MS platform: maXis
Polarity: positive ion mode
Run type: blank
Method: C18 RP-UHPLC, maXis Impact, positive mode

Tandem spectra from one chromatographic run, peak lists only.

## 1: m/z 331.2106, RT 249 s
329.196   0.11
331.210   1.00

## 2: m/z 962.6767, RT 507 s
87.046   1.00
115.077   0.06
145.089   0.13
158.966   0.05
203.132   0.26
261.173   0.06
962.676   0.48

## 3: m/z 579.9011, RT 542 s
87.045   1.00
99.082   0.09
117.092   0.12
158.969   0.13
203.134   0.17
261.174   0.08
559.371   0.13

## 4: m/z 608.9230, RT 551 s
87.046   1.00
117.093   0.14
145.088   0.07
157.127   0.06
175.135   0.07
203.133   0.12
283.269   0.05
561.392   0.07
588.411   0.11
588.914   0.07

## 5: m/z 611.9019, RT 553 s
80.951   0.06
87.046   0.43
90.978   0.06
158.970   0.09
200.956   0.06
203.130   0.05
283.271   0.05
341.200   0.05
475.290   0.10
588.395   0.11
588.899   0.08
611.903   1.00

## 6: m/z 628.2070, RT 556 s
73.048   0.08
91.059   0.05
149.048   0.05
167.059   0.10
223.069   0.63
224.070   0.15
225.048   0.25
226.049   0.06
267.005   0.05
281.057   0.07
285.017   0.38
286.017   0.10
287.016   0.05
297.089   0.10
299.068   0.57
300.068   0.14
301.066   0.07
303.026   0.05
355.078   1.00
356.078   0.35
357.076   0.21
359.036   0.29
360.036   0.07
361.033   0.05
371.108   0.22
372.110   0.10
373.097   0.07
429.097   0.10

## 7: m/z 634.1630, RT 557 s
73.048   0.18
158.968   0.23
167.058   0.10
223.070   0.49
224.069   0.34
225.063   0.52
226.066   0.18
226.950   0.10
227.043   0.29
228.043   0.11
283.056   0.09
283.266   0.08
285.016   0.25
286.014   0.21
287.014   0.35
288.014   0.29
299.067   0.40
300.069   0.54
301.065   0.58
302.069   0.47
355.078   0.39
356.076   0.51
357.076   1.00
358.075   0.90
359.073   0.34
360.034   0.16
361.035   0.19
362.033   0.25
363.030   0.13
372.112   0.17
373.106   0.27
374.107   0.23
375.098   0.15
432.096   0.11
433.099   0.09
634.163   0.91

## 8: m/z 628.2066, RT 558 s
73.049   0.07
91.059   0.06
149.049   0.06
167.061   0.11
223.069   0.63
224.070   0.12
225.049   0.24
226.050   0.04
267.006   0.06
281.057   0.07
285.016   0.42
286.017   0.09
287.015   0.05
297.091   0.08
299.068   0.61
300.070   0.13
301.066   0.08
303.028   0.05
355.078   1.00
356.079   0.38
357.077   0.21
358.075   0.04
359.035   0.26
360.037   0.07
361.033   0.07
371.110   0.20
372.110   0.09
373.093   0.06
429.097   0.08

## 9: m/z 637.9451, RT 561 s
87.046   1.00
117.094   0.08
145.090   0.05
158.968   0.05
175.138   0.06
203.134   0.07
226.956   0.08
233.181   0.05
261.172   0.07
283.271   0.14
311.299   0.06
359.213   0.04
417.257   0.06
617.425   0.09
617.921   0.06
635.153   0.04

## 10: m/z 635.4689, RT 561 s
87.046   1.00
88.049   0.05
115.079   0.05
117.093   0.13
145.091   0.07
158.968   0.05
175.136   0.09
200.129   0.04
203.133   0.12
226.957   0.07
233.182   0.06
283.274   0.10
311.304   0.08
633.161   0.09

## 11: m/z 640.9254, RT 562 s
81.032   0.03
87.046   0.37
145.088   0.03
158.969   0.05
203.132   0.11
261.173   0.03
283.269   0.06
311.301   0.13
341.204   0.06
359.209   0.04
417.260   0.04
617.423   0.08
618.424   0.04
638.621   0.07
640.924   1.00

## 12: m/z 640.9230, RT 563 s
81.032   0.04
87.046   0.34
133.092   0.03
145.090   0.03
203.134   0.06
261.175   0.05
283.273   0.08
284.272   0.04
311.306   0.09
312.312   0.04
417.255   0.07
475.303   0.04
617.417   0.09
617.942   0.05
638.626   0.04
640.926   1.00

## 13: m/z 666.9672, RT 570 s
87.046   1.00
117.092   0.15
145.090   0.13
175.137   0.16
200.955   0.09
203.131   0.24
261.177   0.07
311.304   0.23
312.305   0.09
339.236   0.16
341.204   0.07
507.433   0.10
646.452   0.08

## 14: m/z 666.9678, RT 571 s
87.046   1.00
88.046   0.05
117.094   0.09
145.092   0.07
175.138   0.10
200.125   0.08
200.955   0.04
203.135   0.14
233.179   0.07
261.171   0.05
311.304   0.20
339.240   0.05
507.428   0.09
646.440   0.08
646.952   0.08

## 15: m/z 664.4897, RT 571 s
87.046   1.00
99.083   0.05
117.093   0.19
145.089   0.09
175.137   0.09
200.127   0.06
200.954   0.04
203.134   0.15
261.174   0.07
311.303   0.10
341.203   0.04
399.244   0.06

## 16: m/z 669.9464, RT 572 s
87.046   0.37
88.049   0.04
117.095   0.02
145.091   0.06
158.968   0.03
203.133   0.08
216.926   0.02
236.935   0.02
261.178   0.03
311.307   0.04
339.235   0.06
341.203   0.03
359.213   0.02
417.254   0.02
475.294   0.03
507.423   0.07
591.382   0.03
646.443   0.06
646.951   0.03
649.425   0.02
669.947   1.00

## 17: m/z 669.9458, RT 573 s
81.033   0.02
87.046   0.33
88.051   0.05
117.092   0.02
145.087   0.04
157.126   0.02
158.967   0.02
200.127   0.02
200.954   0.02
203.132   0.05
261.175   0.03
283.272   0.03
311.299   0.04
339.238   0.04
340.239   0.02
341.208   0.04
359.213   0.03
399.243   0.02
415.241   0.02
417.257   0.05
475.301   0.02
507.426   0.04
508.441   0.03
515.326   0.02
533.337   0.02
573.367   0.02
646.441   0.06
646.943   0.04
647.452   0.04
649.429   0.04
650.434   0.02
669.946   1.00

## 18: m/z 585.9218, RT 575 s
99.083   0.63
115.078   0.40
117.094   0.60
157.126   1.00
565.415   0.32
583.381   0.40

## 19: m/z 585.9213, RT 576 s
117.094   0.40
157.128   1.00
158.970   0.32
429.293   0.28
565.389   0.36
565.888   0.27
582.893   0.31

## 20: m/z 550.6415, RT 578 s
158.970   0.07
550.643   1.00

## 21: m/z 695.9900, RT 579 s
80.949   0.12
87.046   1.00
117.095   0.20
145.092   0.14
158.970   0.23
175.135   0.12
203.133   0.34
216.924   0.24
218.925   0.11
226.960   0.33
311.300   0.16
693.634   0.17

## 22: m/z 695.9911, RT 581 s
87.046   1.00
88.048   0.05
99.083   0.04
115.078   0.05
117.094   0.08
145.093   0.06
203.133   0.16
233.182   0.06
261.176   0.06
311.307   0.08
312.307   0.04
675.467   0.07

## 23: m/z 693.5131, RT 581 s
81.033   0.04
87.046   1.00
117.094   0.23
145.091   0.08
157.127   0.05
158.971   0.08
175.140   0.14
200.127   0.07
203.135   0.27
216.929   0.07
226.956   0.08
233.181   0.13
261.180   0.08
311.303   0.06
319.221   0.05
341.203   0.10
359.214   0.05
399.242   0.04
417.254   0.07
533.347   0.06
690.460   0.05
691.470   0.09

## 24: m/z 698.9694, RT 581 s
87.046   0.41
90.980   0.02
145.090   0.04
184.078   0.03
200.128   0.03
203.133   0.08
261.176   0.04
311.302   0.06
319.223   0.02
341.200   0.04
359.218   0.02
399.247   0.02
417.256   0.06
475.298   0.02
591.384   0.02
649.435   0.02
675.472   0.04
675.961   0.04
676.478   0.03
696.668   0.02
698.969   1.00

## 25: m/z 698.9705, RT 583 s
81.033   0.02
87.046   0.44
117.093   0.02
145.090   0.03
157.125   0.02
158.970   0.02
175.137   0.02
200.126   0.02
203.134   0.06
261.176   0.03
311.303   0.05
341.203   0.02
417.259   0.04
475.303   0.03
533.344   0.02
675.462   0.05
675.971   0.03
698.970   1.00

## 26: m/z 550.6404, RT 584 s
87.047   0.05
158.968   0.10
299.313   0.04
550.639   1.00

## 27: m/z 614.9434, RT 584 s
87.047   0.37
90.979   0.28
99.082   0.45
115.078   0.32
117.094   0.35
157.126   1.00
215.171   0.24
216.930   0.38
226.961   0.24
594.408   0.25
611.409   0.33
611.897   0.52
612.416   0.40
613.432   0.26

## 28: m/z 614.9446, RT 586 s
87.046   0.11
90.980   0.13
99.082   0.21
117.095   0.22
157.127   1.00
158.970   0.17
175.138   0.10
200.957   0.09
215.173   0.20
216.930   0.16
226.960   0.20
594.424   0.21
594.913   0.13
611.335   0.11
611.400   0.16
611.906   0.26
612.407   0.19

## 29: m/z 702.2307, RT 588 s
73.049   0.05
91.059   0.05
167.061   0.11
223.070   0.43
224.070   0.10
225.051   0.18
281.057   0.05
285.018   0.30
286.014   0.05
297.090   0.11
299.071   0.50
300.070   0.13
301.069   0.07
303.029   0.05
355.079   1.00
356.079   0.38
357.076   0.16
359.038   0.42
360.038   0.12
361.036   0.09
371.111   0.27
372.112   0.10
373.108   0.06
429.098   0.20
430.102   0.13
431.104   0.07
445.131   0.10
698.467   0.05
698.970   0.15
699.473   0.09
699.964   0.05

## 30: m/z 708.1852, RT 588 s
87.047   0.21
223.072   0.14
224.073   0.20
225.067   0.17
285.019   0.14
299.070   0.28
300.064   0.12
301.073   0.23
303.064   0.09
355.078   0.17
356.081   0.25
357.079   0.32
358.080   0.39
359.034   0.11
359.075   0.17
360.035   0.14
361.035   0.24
362.036   0.15
363.031   0.09
372.117   0.13
373.101   0.10
374.111   0.11
375.102   0.10
430.105   0.10
431.097   0.16
432.095   0.12
705.454   0.09
705.820   0.25
706.162   0.39
706.445   0.15
708.184   1.00

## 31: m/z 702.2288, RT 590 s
87.047   0.13
90.980   0.08
149.050   0.07
167.060   0.13
184.077   0.10
223.070   0.35
224.067   0.07
225.056   0.13
226.958   0.17
267.010   0.06
281.058   0.07
285.018   0.20
297.091   0.14
299.071   0.40
300.071   0.18
301.068   0.07
355.080   1.00
356.078   0.32
357.077   0.19
359.037   0.56
360.041   0.20
362.032   0.05
371.112   0.22
372.107   0.05
373.102   0.11
429.101   0.28
430.109   0.08
431.095   0.11
445.130   0.08
698.467   0.20
698.974   0.61
699.474   0.36
699.981   0.15

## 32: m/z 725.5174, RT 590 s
81.033   0.07
87.046   1.00
117.094   0.21
145.089   0.10
175.139   0.13
200.128   0.17
203.134   0.66
216.928   0.13
233.183   0.12
258.170   0.06
261.179   0.24
291.219   0.08
319.216   0.06
341.206   0.14
399.244   0.06
417.262   0.07
573.376   0.06
591.386   0.07
704.984   0.11
725.509   0.08

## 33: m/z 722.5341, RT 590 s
59.053   0.04
81.033   0.05
87.046   1.00
88.050   0.06
99.083   0.04
101.098   0.05
117.094   0.16
145.089   0.06
175.138   0.08
200.129   0.11
203.133   0.25
204.137   0.05
226.957   0.05
233.182   0.09
261.178   0.10
291.227   0.04
319.226   0.06
341.201   0.07

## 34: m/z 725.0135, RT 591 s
87.046   1.00
88.050   0.07
117.094   0.15
145.089   0.11
175.138   0.11
200.129   0.05
203.134   0.17
229.152   0.05
233.183   0.07
261.176   0.10
417.256   0.06

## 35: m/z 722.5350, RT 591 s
87.046   1.00
117.094   0.21
145.089   0.09
157.128   0.06
175.137   0.10
200.128   0.09
203.134   0.30
233.182   0.09
261.177   0.11
319.219   0.06
417.254   0.05
649.433   0.05

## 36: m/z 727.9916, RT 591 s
81.032   0.02
87.046   0.39
145.090   0.04
157.127   0.02
200.127   0.05
203.134   0.09
229.153   0.02
261.177   0.04
319.224   0.02
341.201   0.03
417.253   0.03
475.297   0.03
591.380   0.03
649.429   0.02
685.446   0.02
704.497   0.03
704.999   0.02
705.485   0.02
707.476   0.02
725.017   0.02
725.514   0.03
727.992   1.00

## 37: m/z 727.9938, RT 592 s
81.033   0.03
87.046   0.39
88.051   0.03
117.095   0.03
145.090   0.04
200.128   0.06
203.135   0.08
204.136   0.02
261.177   0.04
319.222   0.02
341.206   0.03
359.217   0.02
417.256   0.03
457.287   0.02
475.306   0.02
533.340   0.02
649.435   0.03
704.489   0.05
704.985   0.02
707.465   0.03
725.514   0.02
727.994   1.00

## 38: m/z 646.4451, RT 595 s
87.046   0.03
99.084   0.04
157.126   0.11
158.968   0.09
206.142   0.04
215.173   0.06
411.284   0.03
623.437   0.05
646.446   1.00

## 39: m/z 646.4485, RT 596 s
99.082   0.07
115.079   0.05
157.128   0.22
158.968   0.03
215.173   0.04
353.233   0.03
429.289   0.03
623.443   0.09
623.947   0.03
624.948   0.03
646.450   1.00

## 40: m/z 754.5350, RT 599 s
87.046   1.00
115.079   0.07
117.094   0.26
145.089   0.07
157.127   0.09
158.966   0.06
200.127   0.12
203.134   0.35
204.138   0.07
216.926   0.18
226.959   0.11
